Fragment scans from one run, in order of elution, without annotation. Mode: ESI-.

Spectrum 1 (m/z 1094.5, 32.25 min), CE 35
#1 1048.2,100

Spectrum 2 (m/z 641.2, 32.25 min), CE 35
#1 271.1,16
#2 479.2,100
#3 480.1,16
#4 487.0,17
#5 491.2,23
#6 560.3,31
#7 572.5,23
#8 573.3,16
#9 579.2,21
#10 593.8,16
#11 594.9,91
#12 595.5,20
#13 596.2,44
#14 597.2,74
#15 616.6,15
#16 619.3,17
#17 621.1,32
#18 623.4,36

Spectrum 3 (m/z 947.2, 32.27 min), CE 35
#1 723.1,16
#2 724.1,5
#3 741.1,100
#4 742.2,31
#5 755.0,6
#6 756.2,2

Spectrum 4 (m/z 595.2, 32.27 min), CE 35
#1 271.1,100
#2 272.1,10
#3 285.0,7
#4 549.1,4
#5 550.1,2

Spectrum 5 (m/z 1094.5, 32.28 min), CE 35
#1 1048.3,100

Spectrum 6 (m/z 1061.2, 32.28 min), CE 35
#1 723.1,13
#2 741.0,24
#3 837.0,14
#4 839.0,11
#5 930.0,9
#6 939.2,25
#7 947.0,100
#8 985.0,7
#9 991.0,9
#10 1013.0,26
#11 1014.0,20
#12 1015.0,22
#13 1016.1,8
#14 1017.2,16
#15 1023.0,15
#16 1026.8,7
#17 1036.9,7
#18 1041.1,10

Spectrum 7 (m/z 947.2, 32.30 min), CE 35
#1 723.1,15
#2 724.2,5
#3 741.0,100
#4 742.1,30
#5 755.1,7
#6 756.1,2

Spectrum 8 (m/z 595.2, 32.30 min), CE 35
#1 271.0,100
#2 272.1,11
#3 285.1,9
#4 549.1,5
#5 550.1,2

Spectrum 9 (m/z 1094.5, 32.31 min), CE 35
#1 1048.2,100

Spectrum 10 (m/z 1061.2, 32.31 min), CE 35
#1 836.5,12
#2 837.2,13
#3 838.8,16
#4 897.4,16
#5 938.3,14
#6 940.2,11
#7 947.1,100
#8 980.9,12
#9 1013.0,27
#10 1014.3,28
#11 1015.2,46
#12 1016.1,24
#13 1024.1,17
#14 1027.7,10
#15 1036.7,20
#16 1041.2,30
#17 1042.3,11
#18 1043.3,14

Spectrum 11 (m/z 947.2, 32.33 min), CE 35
#1 723.0,15
#2 724.1,5
#3 741.1,100
#4 742.1,35
#5 755.0,6
#6 756.1,2

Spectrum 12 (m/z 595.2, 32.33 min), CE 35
#1 271.0,100
#2 272.0,14
#3 285.0,13
#4 285.9,3
#5 549.2,9
#6 550.2,3
#7 551.3,3

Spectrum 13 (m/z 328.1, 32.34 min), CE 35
#1 310.1,100
#2 311.2,19

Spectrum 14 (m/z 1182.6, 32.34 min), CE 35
#1 1136.3,100

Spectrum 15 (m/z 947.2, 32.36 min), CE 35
#1 723.1,13
#2 724.1,4
#3 741.1,100
#4 742.0,32
#5 755.1,6
#6 756.2,3

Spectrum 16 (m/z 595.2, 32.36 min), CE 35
#1 271.0,100
#2 272.0,14
#3 285.0,23
#4 286.0,4
#5 549.1,11
#6 550.2,3
#7 551.2,6

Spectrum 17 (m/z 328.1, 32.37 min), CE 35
#1 310.1,100
#2 311.1,19

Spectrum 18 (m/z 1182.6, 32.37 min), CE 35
#1 1136.3,100

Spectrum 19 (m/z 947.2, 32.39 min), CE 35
#1 723.1,16
#2 724.2,4
#3 741.0,100
#4 742.0,31
#5 755.1,7
#6 756.0,2

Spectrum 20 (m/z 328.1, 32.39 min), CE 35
#1 310.0,100
#2 311.1,21

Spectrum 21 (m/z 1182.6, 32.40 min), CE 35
#1 1136.2,100

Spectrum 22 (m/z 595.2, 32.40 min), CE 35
#1 271.0,100
#2 272.0,14
#3 284.5,4
#4 285.1,35
#5 286.0,7
#6 549.2,14
#7 550.3,5
#8 551.2,9

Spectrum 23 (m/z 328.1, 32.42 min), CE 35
#1 310.1,100
#2 311.1,21

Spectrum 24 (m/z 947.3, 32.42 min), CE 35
#1 723.1,15
#2 724.2,4
#3 741.0,100
#4 742.1,31
#5 755.0,6
#6 756.2,2

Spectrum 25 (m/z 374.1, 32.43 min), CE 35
#1 328.0,100
#2 341.1,3

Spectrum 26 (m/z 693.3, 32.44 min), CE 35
#1 415.1,7
#2 536.1,17
#3 537.0,5
#4 599.2,5
#5 615.2,9
#6 631.1,5
#7 632.6,7
#8 633.2,50
#9 634.1,17
#10 643.2,34
#11 644.1,12
#12 657.1,7
#13 659.2,7
#14 661.1,80
#15 662.1,26
#16 663.1,18
#17 675.1,100
#18 676.1,40

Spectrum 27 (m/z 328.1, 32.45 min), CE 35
#1 310.0,100
#2 311.0,20

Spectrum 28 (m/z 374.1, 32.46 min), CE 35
#1 328.0,100
#2 341.0,2

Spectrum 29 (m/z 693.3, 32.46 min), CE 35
#1 415.1,6
#2 536.1,15
#3 537.1,5
#4 615.2,6
#5 631.2,6
#6 633.1,55
#7 634.2,19
#8 643.1,34
#9 644.1,13
#10 657.2,8
#11 659.1,6
#12 660.5,7
#13 661.1,72
#14 662.2,27
#15 663.1,15
#16 664.1,5
#17 675.1,100
#18 676.2,35

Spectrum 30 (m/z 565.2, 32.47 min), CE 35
#1 271.0,100
#2 272.0,16
#3 445.0,8

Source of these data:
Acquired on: Thermo Scientific LTQ FT
